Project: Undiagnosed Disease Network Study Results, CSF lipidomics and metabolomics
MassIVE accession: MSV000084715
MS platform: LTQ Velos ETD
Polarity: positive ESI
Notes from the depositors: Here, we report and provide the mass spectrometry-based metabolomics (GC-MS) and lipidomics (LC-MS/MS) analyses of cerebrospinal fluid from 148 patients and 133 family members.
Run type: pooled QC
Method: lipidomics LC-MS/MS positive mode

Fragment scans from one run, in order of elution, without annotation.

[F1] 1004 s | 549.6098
strong (>30%): 230.0793 203.0793 156.0399
medium (5-30%): 175.0203 541.0093 249.1025 184.0349 531.3320
weak (<5%): 129.0212 231.1117 128.0388 202.1618 204.0432 505.5398

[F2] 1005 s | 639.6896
strong (>30%): 549.5664 607.6522
medium (5-30%): 581.5786 621.3372
weak (<5%): 583.2173 579.2334 580.2406 554.8690 551.3756

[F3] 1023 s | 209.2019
strong (>30%): 191.1042 149.0729 167.1758
medium (5-30%): 139.1082 192.1828 151.1011 163.1852 181.1529 153.1789
weak (<5%): 135.1167 121.1337 125.1371 168.1233 109.1326

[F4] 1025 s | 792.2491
strong (>30%): 743.2402 505.0896
medium (5-30%): 757.2495 431.1698 742.0933 503.1064 504.1491 447.1100 371.1402 521.2658 373.1628 429.2193 727.0208 446.2277

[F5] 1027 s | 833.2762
strong (>30%): 815.5656 816.7297 773.2454 748.2543
medium (5-30%): 355.1713 770.0972 184.1181 775.1936 499.3347 683.2484 749.1260 789.0486 797.1304 356.1891

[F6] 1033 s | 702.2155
strong (>30%): 685.4971 684.5660
medium (5-30%): 503.3386 683.5802 595.1888 667.0059 644.2676 184.0206 613.2092 616.8126 641.5483 594.5251 639.0360 643.1318

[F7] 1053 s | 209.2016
strong (>30%): 191.0633 149.0072 182.1777 167.1760
medium (5-30%): 139.1040 100.1277 192.1978 153.1618 113.1302 181.2245
weak (<5%): 121.1139 125.1286

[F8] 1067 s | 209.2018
strong (>30%): 191.1170 149.0074 167.0747
medium (5-30%): 139.1481 192.1571 152.1356 153.1196 163.1705 135.0930 181.1104
weak (<5%): 121.0765 113.0796 83.0865 165.1314

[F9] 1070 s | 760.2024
strong (>30%): 355.0709 281.0521 223.0644
medium (5-30%): 299.0625 285.0107 341.0188 225.0436 266.9998 429.0898 359.0299 207.0330 371.1024
weak (<5%): 297.0831 149.0453

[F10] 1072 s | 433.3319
strong (>30%): 275.0970 289.1487 127.0976 141.1389 85.0921
medium (5-30%): 293.1350 416.2476 149.0009 307.2011 415.2928 320.9908 373.2105 322.9221
weak (<5%): 397.1536

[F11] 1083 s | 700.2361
strong (>30%): 355.0709 281.0520 341.0188
medium (5-30%): 285.0105 223.0644 299.0624 359.0296 266.9998 225.0437 429.0899 149.0454
weak (<5%): 371.1027 207.0328 297.0836

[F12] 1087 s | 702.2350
strong (>30%): 357.0687 355.0710 356.0718
medium (5-30%): 281.0520 223.0648 343.0170 431.0876 341.0194 285.0113 299.0615 359.0295 361.0276 283.0488 373.1006
